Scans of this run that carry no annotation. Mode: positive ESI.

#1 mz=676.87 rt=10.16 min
less abundant: 150.13	282.10	294.95	362.95	365.09	446.90	474.95	475.14. abundant: 226.95	265.96	270.99	336.93	404.92	472.91.

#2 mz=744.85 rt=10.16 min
less abundant: 216.92	294.95	430.91. abundant: 164.01	184.07	200.95	226.95	265.97	270.98	336.93	404.92	603.57	683.52	744.50.

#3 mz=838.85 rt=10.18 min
less abundant: 111.11	184.08	208.01	294.94	431.92	499.92	566.90	771.53	835.66. abundant: 226.95	362.93	430.92	498.90	567.90.

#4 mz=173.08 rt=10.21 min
abundant: 130.05	135.10	142.07	144.08	156.08	158.10	159.10	160.10.

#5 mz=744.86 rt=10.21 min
less abundant: 197.98	430.89	584.32	605.47. abundant: 135.00	184.07	200.95	336.93	404.91	441.31	531.50	567.79	598.24	744.48.

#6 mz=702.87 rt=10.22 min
low abundance: 109.07	136.11	161.14	264.93	392.27	633.54. less abundant: 158.96	184.08	227.95	294.94	339.29. abundant: 226.95	337.28	362.93.

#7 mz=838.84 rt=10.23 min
less abundant: 184.07	273.10	354.89	432.92	498.91	541.84	566.89	634.89	777.58	835.67	836.66. abundant: 226.95	362.93	430.92.

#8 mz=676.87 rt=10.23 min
less abundant: 216.92	563.82. abundant: 184.07	200.95	226.95	228.96	253.10	336.93	404.91	406.95	472.91	473.92	474.95	642.92.

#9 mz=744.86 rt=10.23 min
less abundant: 185.07	294.94	386.25	432.12	439.20	446.90	605.48. abundant: 184.08	200.96	226.95	336.93	404.91	742.57	744.49.

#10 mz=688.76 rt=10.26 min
abundant: 150.13	159.97	181.08	226.95	265.97	284.91	352.90	430.93	548.84	590.98	626.84	667.73	668.73	669.24.

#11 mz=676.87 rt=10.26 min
less abundant: 135.00	158.97	202.96	265.95	337.93	426.97	514.83	576.39	628.90	650.87. abundant: 200.95	226.95	270.98	336.93.

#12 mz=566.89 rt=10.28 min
low abundance: 133.09	150.13	237.15	283.26	283.29	294.93	310.31	333.17	390.85	473.31	564.40. less abundant: 90.98. abundant: 158.97	226.95.

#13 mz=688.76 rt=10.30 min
abundant: 150.13	226.95	265.97	502.88	553.94	602.85	636.34	667.22	668.25	668.74	669.25	685.44	686.44	688.50.

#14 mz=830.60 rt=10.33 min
low abundance: 134.10	135.11	148.11	158.90	226.95	242.93	303.90	413.27	420.89	474.97	620.54. less abundant: 151.13	184.07. abundant: 150.13.

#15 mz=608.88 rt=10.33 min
low abundance: 93.00. less abundant: 107.97	197.08	201.96	226.96	265.97	270.98	277.10	322.90	337.16	337.92	470.86	563.33. abundant: 200.95.

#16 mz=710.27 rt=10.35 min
low abundance: 425.21	651.20	668.75	707.49. less abundant: 226.95	227.96	652.20	668.25	670.24	708.26	708.29	710.26. abundant: 667.24	669.23.

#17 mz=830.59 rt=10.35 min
less abundant: 129.99	151.15	158.97	225.14	226.95	294.94	336.93	341.06	421.90	472.91	656.39. abundant: 135.10	150.13	184.08.

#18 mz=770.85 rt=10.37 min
less abundant: 235.14	386.24	413.27	498.90	628.54	709.52	710.53	729.49	768.60. abundant: 184.07	226.95	294.95	362.93	430.91.

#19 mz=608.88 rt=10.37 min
less abundant: 265.96	268.96	270.97	284.26	298.92	308.86	336.92	408.88	488.85	523.36	575.40	605.80. abundant: 135.00	200.95.

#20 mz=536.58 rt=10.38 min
less abundant: 153.05	197.98	198.96	198.98	200.95	265.97	276.24	282.32	284.29	331.90	364.25. abundant: 129.99	226.95	536.58.

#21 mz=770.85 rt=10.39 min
low abundance: 164.01	590.81. less abundant: 146.98	158.97	227.06	294.94	363.92	431.93	627.54	703.48. abundant: 184.08	226.95	362.93	430.92.

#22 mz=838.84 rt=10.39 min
less abundant: 158.96	227.95	265.97	293.99	295.94	519.88	527.84	593.32	671.83	683.73. abundant: 226.95	362.93	430.92	498.90.

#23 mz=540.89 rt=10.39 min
less abundant: 131.99	158.97	230.93	232.54	270.98	271.96	271.99	322.87	367.17	495.24	538.36. abundant: 129.99	200.96	538.59.

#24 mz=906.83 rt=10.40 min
less abundant: 150.13	158.97	326.06	376.90	431.92	566.89	608.89	638.20	707.74	752.77. abundant: 226.95	362.93	430.92	498.90.

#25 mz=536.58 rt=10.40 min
less abundant: 129.99	130.99	230.93	263.26	265.97	270.98	283.31	312.88	349.26	350.90	409.29	467.19. abundant: 226.96	536.58.

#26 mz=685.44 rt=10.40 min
less abundant: 289.17. abundant: 127.08	150.13	158.96	216.92	366.89	388.85	413.14	445.14	521.24	574.82	619.53	683.42	685.43.

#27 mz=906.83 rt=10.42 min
less abundant: 200.95	260.87	292.94	363.94	648.76	694.82	701.36	795.58. abundant: 226.95	294.94	362.93	430.92	498.91	566.89.

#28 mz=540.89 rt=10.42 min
less abundant: 191.93	197.98	198.97	226.96	228.95	250.25	282.97	398.88	475.34	540.87. abundant: 135.00	158.96	200.95	538.61.

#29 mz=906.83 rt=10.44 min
less abundant: 170.02	184.08	216.92	308.05	309.30	359.11	431.92	566.91	801.78. abundant: 226.95	362.93	430.92	498.90	566.88.

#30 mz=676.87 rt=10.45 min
less abundant: 129.99	151.13	226.96	311.15	333.97	337.96	404.91	437.83	484.84	526.83. abundant: 200.95	265.96	270.98	336.93.

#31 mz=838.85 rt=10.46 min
less abundant: 294.94	363.95	498.90	500.90	566.89	570.89	710.33	769.59	777.53	835.66. abundant: 158.97	226.95	362.93	430.91.

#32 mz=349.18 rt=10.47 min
low abundance: 175.13. less abundant: 123.11	242.06	269.17	289.16	290.14	296.11	347.21. abundant: 349.18.

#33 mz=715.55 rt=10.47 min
less abundant: 200.95	236.99	295.95	307.95	308.91	310.92	371.18	374.93	398.88	535.83	539.80	570.80. abundant: 647.56	648.57.

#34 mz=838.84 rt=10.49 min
less abundant: 123.05	135.01	158.96	294.95	362.93	547.86	648.87	697.80	770.51	836.80. abundant: 226.95	430.92	431.92	498.90.

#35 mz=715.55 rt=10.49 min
less abundant: 120.44	244.94	294.95	296.54	466.87	583.81	603.84	712.36	712.45	713.45. abundant: 226.95	430.93	647.56	648.57.

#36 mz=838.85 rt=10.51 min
less abundant: 135.00	200.96	227.96	228.95	265.36	295.95	411.14	583.89	616.80	671.78	777.62. abundant: 226.95	362.93	430.92.

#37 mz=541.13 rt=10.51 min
less abundant: 129.98	201.96	265.97	270.98	286.23	358.24	366.90	450.50	538.59	541.35	541.45. abundant: 135.00	200.95	541.12.

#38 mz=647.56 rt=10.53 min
less abundant: 86.30	158.96	200.95	226.95	240.92	243.03	244.89	264.27	308.99	315.15	380.86	644.93	647.43. abundant: 647.56.

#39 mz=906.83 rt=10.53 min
less abundant: 135.00	149.68	158.96	184.09	263.10	317.10	326.06	566.90	634.89	906.83. abundant: 226.95	362.93	430.92	498.90.

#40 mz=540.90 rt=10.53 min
less abundant: 129.99	158.96	201.52	230.92	242.94	270.99	271.12	272.30	301.10	538.40	538.61	541.12. abundant: 135.00	200.95.

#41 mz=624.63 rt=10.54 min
less abundant: 126.14	150.13	310.00	311.29	336.92	421.93	482.83	519.80	622.04. abundant: 158.96	216.92	226.95	340.37	624.63.

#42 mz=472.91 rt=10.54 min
abundant: 90.97	129.99	132.96	132.99	135.00	200.96	205.05	226.96	265.06	275.13	295.18	363.29	390.85	471.39.

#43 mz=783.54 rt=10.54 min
less abundant: 146.98	162.06	330.88	336.93	401.95	430.92	507.82	646.77	653.77	727.51	781.66. abundant: 226.95	647.57	648.57.

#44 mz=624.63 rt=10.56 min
less abundant: 200.96	208.03	213.97	216.92	217.93	240.92	311.30	340.36	341.36	352.92	606.65	624.70. abundant: 226.95	624.63.

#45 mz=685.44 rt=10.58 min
less abundant: 66.11	150.13	158.97	206.89	216.93	362.93	407.22	438.89	442.85	674.79	683.44	683.72. abundant: 226.95	685.44.

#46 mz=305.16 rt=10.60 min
low abundance: 210.67. less abundant: 289.16. abundant: 91.06	120.08	129.99	137.10	176.14	212.24	213.24	275.15	303.14	305.16.

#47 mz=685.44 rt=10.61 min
less abundant: 134.81	183.09	265.96	267.14	351.18	391.87	414.27	468.22	626.56	638.83	682.63	683.40. abundant: 158.96	685.44.

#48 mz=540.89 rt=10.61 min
less abundant: 129.98	158.97	235.11	286.95	323.09	406.34	445.40	541.14. abundant: 200.95	226.95	265.96	270.98	336.93	539.27.

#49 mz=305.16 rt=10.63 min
low abundance: 107.98. abundant: 159.10	171.01	212.24	213.24	288.17	305.16	305.20.

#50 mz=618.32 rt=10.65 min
low abundance: 163.08	226.95	316.06	334.07	579.29. less abundant: 315.06	317.06	335.07	524.23	577.29. abundant: 333.07	521.23	522.23	523.23.

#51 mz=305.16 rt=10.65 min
less abundant: 107.07	158.15	212.26	241.13	245.66	248.12	305.26. abundant: 91.06	157.10	212.24	261.16	289.16	303.16	305.15.

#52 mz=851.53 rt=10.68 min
less abundant: 136.00	150.13	184.08	227.95	242.94	279.11	387.15	430.85	562.85	648.55	686.43. abundant: 158.96	226.95	647.56.

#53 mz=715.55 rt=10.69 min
low abundance: 216.93	226.95	270.98	306.94	311.20	375.94	378.91	389.17	398.87	647.35	650.58. less abundant: 649.57. abundant: 647.56	648.56.

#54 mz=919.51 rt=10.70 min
low abundance: 215.07	228.96	310.92	338.98	399.76	431.92	514.88	650.84	692.79. less abundant: 158.96	227.95	294.94	647.56. abundant: 226.95.

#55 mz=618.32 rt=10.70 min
abundant: 106.95	107.97	178.13	226.95	276.94	303.09	329.27	333.07	481.36	521.22	522.23	523.22	557.54	571.42.

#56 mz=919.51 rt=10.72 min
low abundance: 227.96	291.11	294.98	295.16	375.94	508.91	537.92	563.57	647.57	676.87	805.26. abundant: 158.97	226.95	294.94.

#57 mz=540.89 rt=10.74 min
less abundant: 129.98	135.00	135.12	175.04	175.96	270.98	318.11	335.22	336.93	472.27	494.54	538.21. abundant: 200.95	226.95.

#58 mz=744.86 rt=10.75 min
less abundant: 494.59	744.49. abundant: 122.10	158.97	200.95	226.95	249.17	270.98	327.02	336.93	395.18	401.95	472.91	745.03.

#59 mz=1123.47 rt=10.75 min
less abundant: 227.95	498.91	538.64	647.56	732.27	738.82	850.87	899.73	1032.43	1034.65. abundant: 226.95	362.93	363.93	430.92.

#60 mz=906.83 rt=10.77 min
less abundant: 184.08	191.07	294.94	383.89	500.91	566.89	648.57	729.31	823.79. abundant: 216.93	226.95	362.93	430.92	498.90.

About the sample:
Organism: Homo sapiens
Acquired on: maXis
Preparation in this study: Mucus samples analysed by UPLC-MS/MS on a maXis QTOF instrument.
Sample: material: lung mucus (sputum)
Dataset: CF sinusitis samples
Tags: cystic fibrosis, sinusitis, sputum
Accession: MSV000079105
